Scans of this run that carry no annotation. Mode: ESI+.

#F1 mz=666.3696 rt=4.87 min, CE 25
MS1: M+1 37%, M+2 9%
1) m=621.3110 i=100
2) m=565.2487 i=14
3) m=509.1862 i=23
4) m=453.1205 i=7
5) m=433.1532 i=6
6) m=335.1782 i=7
7) m=279.1147 i=7
8) m=271.2062 i=5
9) m=223.0520 i=5
10) m=215.1441 i=3

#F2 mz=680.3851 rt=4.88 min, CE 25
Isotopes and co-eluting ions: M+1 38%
1) m=621.3105 i=100
2) m=565.2500 i=14
3) m=509.1856 i=25
4) m=450.4878 i=12
5) m=341.9491 i=10

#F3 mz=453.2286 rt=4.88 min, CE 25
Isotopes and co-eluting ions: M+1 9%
1) m=397.0628 i=6
2) m=371.7417 i=4
3) m=317.7037 i=5
4) m=316.8694 i=5
5) m=273.7447 i=4
6) m=241.0649 i=4
7) m=223.0504 i=5
8) m=102.1283 i=100

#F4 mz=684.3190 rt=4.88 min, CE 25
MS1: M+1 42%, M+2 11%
1) m=643.2922 i=100
2) m=359.0301 i=8
3) m=317.0150 i=6
4) m=284.0891 i=6
5) m=222.8049 i=5

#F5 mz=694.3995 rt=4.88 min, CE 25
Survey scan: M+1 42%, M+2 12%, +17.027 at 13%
1) m=418.7910 i=100
2) m=399.3138 i=92
3) m=362.6977 i=84
4) m=119.0210 i=90

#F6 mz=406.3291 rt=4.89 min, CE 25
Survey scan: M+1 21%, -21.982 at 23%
1) m=406.3285 i=100
2) m=360.3234 i=87
3) m=298.9444 i=9
4) m=282.9686 i=9
5) m=136.0518 i=11
6) m=121.1168 i=9

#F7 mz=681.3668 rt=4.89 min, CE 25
1) m=622.3181 i=100
2) m=279.0413 i=62
3) m=221.9557 i=70
4) m=153.9117 i=65
5) m=102.9685 i=58
6) m=95.0773 i=66

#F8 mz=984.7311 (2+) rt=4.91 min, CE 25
1) m=1561.5236 i=10
2) m=1050.3834 i=10
3) m=999.9941 i=11
4) m=291.2197 i=10
5) m=233.1746 i=26
6) m=175.1331 i=54
7) m=157.1222 i=17
8) m=117.0914 i=100
9) m=115.0757 i=39
10) m=108.0861 i=21
11) m=101.0962 i=12
12) m=99.0811 i=38
13) m=97.4820 i=23
14) m=87.0449 i=47

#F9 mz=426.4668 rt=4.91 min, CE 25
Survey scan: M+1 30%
1) m=426.4669 i=100
2) m=301.1120 i=2
3) m=277.7877 i=3
4) m=189.1881 i=2

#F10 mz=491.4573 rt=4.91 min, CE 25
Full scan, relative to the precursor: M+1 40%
1) m=225.2001 i=8
2) m=171.1493 i=100
3) m=154.1228 i=93
4) m=119.9654 i=8

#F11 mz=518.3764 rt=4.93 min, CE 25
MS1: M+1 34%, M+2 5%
1) m=511.3692 i=10
2) m=473.3173 i=68
3) m=417.2546 i=100
4) m=390.8531 i=8
5) m=361.1918 i=94
6) m=177.9002 i=8
7) m=142.9284 i=7
8) m=130.0877 i=8

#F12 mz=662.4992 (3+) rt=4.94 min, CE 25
1) m=1986.2616 i=12
2) m=551.3311 i=12
3) m=417.2552 i=10
4) m=291.2162 i=17
5) m=233.1753 i=43
6) m=175.1331 i=59
7) m=166.1285 i=14
8) m=157.1227 i=25
9) m=117.0914 i=100
10) m=115.0757 i=55
11) m=108.0863 i=47
12) m=99.0809 i=18
13) m=97.4814 i=10
14) m=87.0446 i=23

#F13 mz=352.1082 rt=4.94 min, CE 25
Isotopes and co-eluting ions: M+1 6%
1) m=197.2682 i=8
2) m=108.4704 i=7
3) m=102.1282 i=100
4) m=97.4820 i=15

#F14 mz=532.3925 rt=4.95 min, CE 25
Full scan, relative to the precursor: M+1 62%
1) m=474.2877 i=39
2) m=473.3175 i=92
3) m=417.2535 i=100
4) m=391.1274 i=37
5) m=361.1918 i=92
6) m=194.1152 i=58
7) m=111.0438 i=29

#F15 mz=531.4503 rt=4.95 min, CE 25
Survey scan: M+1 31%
1) m=366.7206 i=8
2) m=200.8423 i=10
3) m=194.1153 i=100
4) m=185.8536 i=8
5) m=129.0825 i=9
6) m=119.0856 i=10

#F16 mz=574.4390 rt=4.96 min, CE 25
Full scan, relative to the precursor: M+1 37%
1) m=102.1283 i=100
2) m=97.4796 i=3

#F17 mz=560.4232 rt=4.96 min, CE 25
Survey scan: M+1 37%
1) m=363.9859 i=2
2) m=288.9230 i=3
3) m=88.1127 i=100

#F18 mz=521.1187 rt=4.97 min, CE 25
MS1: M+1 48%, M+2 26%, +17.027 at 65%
1) m=316.8704 i=15
2) m=299.0623 i=90
3) m=281.0546 i=13
4) m=225.0422 i=47
5) m=223.0635 i=100
6) m=206.7836 i=10
7) m=167.0560 i=15

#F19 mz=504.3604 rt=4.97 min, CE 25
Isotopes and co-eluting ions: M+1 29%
1) m=473.3184 i=55
2) m=417.2555 i=100
3) m=361.1918 i=80
4) m=340.0698 i=27
5) m=300.0593 i=34
6) m=270.8440 i=25
7) m=165.9310 i=24

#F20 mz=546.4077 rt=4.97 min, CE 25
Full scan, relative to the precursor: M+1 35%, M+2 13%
1) m=195.8785 i=53
2) m=126.9730 i=50
3) m=97.4859 i=81
4) m=97.4794 i=100
5) m=87.4845 i=47
6) m=80.6561 i=52

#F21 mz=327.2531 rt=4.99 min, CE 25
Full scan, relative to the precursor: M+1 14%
1) m=327.2524 i=100
2) m=142.0506 i=38
3) m=127.1123 i=61
4) m=109.1020 i=36
5) m=95.0862 i=68
6) m=89.0607 i=56
7) m=76.0755 i=34

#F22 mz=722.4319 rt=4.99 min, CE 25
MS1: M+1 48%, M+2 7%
1) m=599.6387 i=10
2) m=503.3155 i=10
3) m=347.4981 i=10
4) m=161.7605 i=11
5) m=154.6597 i=12
6) m=102.1283 i=100
7) m=97.4807 i=23

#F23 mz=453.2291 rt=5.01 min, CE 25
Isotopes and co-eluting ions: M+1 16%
1) m=334.7456 i=3
2) m=316.8703 i=3
3) m=149.0383 i=3
4) m=146.1390 i=3
5) m=102.1283 i=100

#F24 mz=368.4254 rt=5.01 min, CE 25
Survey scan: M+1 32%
1) m=368.4254 i=100
2) m=247.7722 i=1
3) m=97.4833 i=2
4) m=76.8835 i=1

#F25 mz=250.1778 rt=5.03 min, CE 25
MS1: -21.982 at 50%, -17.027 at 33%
1) m=250.1777 i=100
2) m=86.8733 i=10

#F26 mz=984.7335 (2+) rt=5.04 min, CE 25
1) m=1733.8971 i=21
2) m=1115.3903 i=18
3) m=1098.4963 i=17
4) m=233.1741 i=24
5) m=175.1334 i=66
6) m=162.5609 i=16
7) m=157.1227 i=28
8) m=117.0914 i=100
9) m=115.0755 i=37
10) m=108.0862 i=19
11) m=99.0811 i=30
12) m=97.4855 i=27
13) m=97.4795 i=29
14) m=87.0448 i=35

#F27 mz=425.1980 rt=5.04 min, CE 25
1) m=280.1889 i=40
2) m=220.9355 i=100
3) m=210.8556 i=47
4) m=158.1345 i=37
5) m=102.1285 i=50
6) m=88.1126 i=77

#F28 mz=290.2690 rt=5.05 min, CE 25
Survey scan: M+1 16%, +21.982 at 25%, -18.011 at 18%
1) m=290.2679 i=100
2) m=242.2484 i=20
3) m=122.0818 i=5

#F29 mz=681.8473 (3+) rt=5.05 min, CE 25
1) m=1189.6216 i=31
2) m=826.0652 i=29
3) m=816.1505 i=31
4) m=590.7590 i=26
5) m=349.2601 i=26
6) m=175.1327 i=62
7) m=163.1042 i=27
8) m=117.0912 i=100
9) m=110.3779 i=26
10) m=109.6512 i=23
11) m=108.0861 i=27
12) m=97.4858 i=66
13) m=97.4789 i=58
14) m=87.0443 i=27

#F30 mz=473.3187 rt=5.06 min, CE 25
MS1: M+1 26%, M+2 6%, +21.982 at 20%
1) m=473.3181 i=9
2) m=417.2555 i=49
3) m=361.2387 i=4
4) m=361.1925 i=100
5) m=305.1290 i=13
6) m=202.1634 i=3
7) m=119.9942 i=4
8) m=94.0632 i=3

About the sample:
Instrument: Thermo Q Exactive Orbitrap
This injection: method: positive ion mode; run type: pooled QC; material: Renal cancer cells (RCC4); sample source: Renal cancer cells (RCC4) Factor Value[Ion; chromatography: Reversed phase; ACQUITY UPLC CSH C18 (150 x 2.1mm,1.7um)
Project: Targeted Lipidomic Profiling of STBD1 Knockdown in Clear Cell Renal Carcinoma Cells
